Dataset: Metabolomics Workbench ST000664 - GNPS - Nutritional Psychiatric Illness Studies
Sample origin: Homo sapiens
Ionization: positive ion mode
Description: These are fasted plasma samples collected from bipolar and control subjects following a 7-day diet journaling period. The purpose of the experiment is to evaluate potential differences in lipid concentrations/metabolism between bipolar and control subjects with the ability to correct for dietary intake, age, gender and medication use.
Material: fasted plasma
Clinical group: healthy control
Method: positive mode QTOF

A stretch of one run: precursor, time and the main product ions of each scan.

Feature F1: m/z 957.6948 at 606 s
mass/charge, norm. int.
875.705, 100
957.704, 38

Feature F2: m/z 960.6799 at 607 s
mass/charge, norm. int.
875.705, 100
960.682, 85
902.729, 13
878.711, 6
916.707, 3

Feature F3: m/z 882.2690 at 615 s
mass/charge, norm. int.
882.263, 100
578.816, 22
577.808, 19
579.818, 14
609.861, 12
610.871, 9
580.826, 7
611.876, 7
599.507, 5
851.727, 4
612.881, 4
851.692, 4
581.833, 4
864.798, 2
613.892, 2
580.857, 2
865.738, 1
600.489, 1
581.814, 1
865.680, 1
595.490, 1
197.078, 1
600.513, 1
561.483, 1

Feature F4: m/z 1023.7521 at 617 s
mass/charge, norm. int.
1023.747, 100
195.036, 97
877.711, 8
116.969, 5

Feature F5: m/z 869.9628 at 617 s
mass/charge, norm. int.
572.579, 100
811.609, 83
570.546, 53
573.487, 50
596.482, 34
574.500, 33
811.666, 30
549.467, 27
853.753, 27
852.796, 27
811.580, 26
597.484, 23
552.488, 22
811.558, 20
184.076, 19
575.509, 17
572.462, 17
537.500, 16
535.471, 16
524.481, 16
523.467, 16
809.656, 13
598.605, 11
572.556, 11
236.233, 7
852.646, 7
852.839, 7
598.583, 6

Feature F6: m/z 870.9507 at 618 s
mass/charge, norm. int.
575.500, 100
597.483, 92
573.488, 88
853.721, 82
549.486, 54
599.500, 43
571.474, 30
603.531, 30
551.506, 20
601.518, 17
233.193, 12
835.727, 11
523.472, 11
577.520, 11
261.224, 10
313.274, 7
852.822, 6
625.514, 6
243.213, 4
339.291, 4
337.280, 4
590.583, 4

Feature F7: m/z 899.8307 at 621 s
mass/charge, norm. int.
602.520, 100
600.505, 92
882.758, 89
601.517, 70
599.502, 62
604.536, 54
603.534, 29
626.521, 24
576.505, 22
578.521, 15
864.748, 14
575.502, 12
625.517, 11
598.490, 11
577.517, 9
896.892, 7
339.290, 7
597.486, 5
261.222, 5
263.238, 5
337.274, 4
628.535, 4
340.294, 4
881.845, 3
265.253, 3

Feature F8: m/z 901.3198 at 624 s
mass/charge, norm. int.
901.313, 100
601.513, 50
579.524, 48
578.521, 47
602.517, 38
596.857, 36
603.527, 31
883.762, 25
597.862, 23
600.504, 22
612.885, 20
577.515, 20
627.523, 18
604.534, 17
884.764, 14
580.527, 12
626.520, 12
613.889, 11
605.540, 8
599.499, 8
576.507, 5
628.528, 5
340.293, 4
339.289, 4
288.242, 4
287.238, 3
313.275, 3
865.747, 3

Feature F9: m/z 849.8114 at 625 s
mass/charge, norm. int.
576.504, 100
552.504, 74
575.501, 70
550.489, 68
551.502, 49
549.486, 43
578.520, 37
604.536, 31
577.516, 19
603.531, 13
832.742, 8
847.043, 4
548.474, 4

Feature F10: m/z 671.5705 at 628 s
mass/charge, norm. int.
671.574, 100
636.602, 37
369.351, 13
341.312, 7
636.627, 4
441.988, 3
369.287, 3
370.350, 2
171.119, 2
654.623, 2
245.219, 1

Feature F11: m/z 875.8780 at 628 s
mass/charge, norm. int.
602.520, 100
576.505, 91
578.520, 90
601.517, 71
575.501, 70
577.516, 67
858.761, 47
604.536, 23
603.537, 10
872.979, 8
840.750, 8
263.239, 8
265.254, 5
313.275, 4
339.290, 4
264.242, 3

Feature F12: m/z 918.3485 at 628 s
mass/charge, norm. int.
613.888, 100
918.346, 68
614.897, 37
612.883, 37
615.896, 7
611.907, 7
615.516, 6
915.402, 5
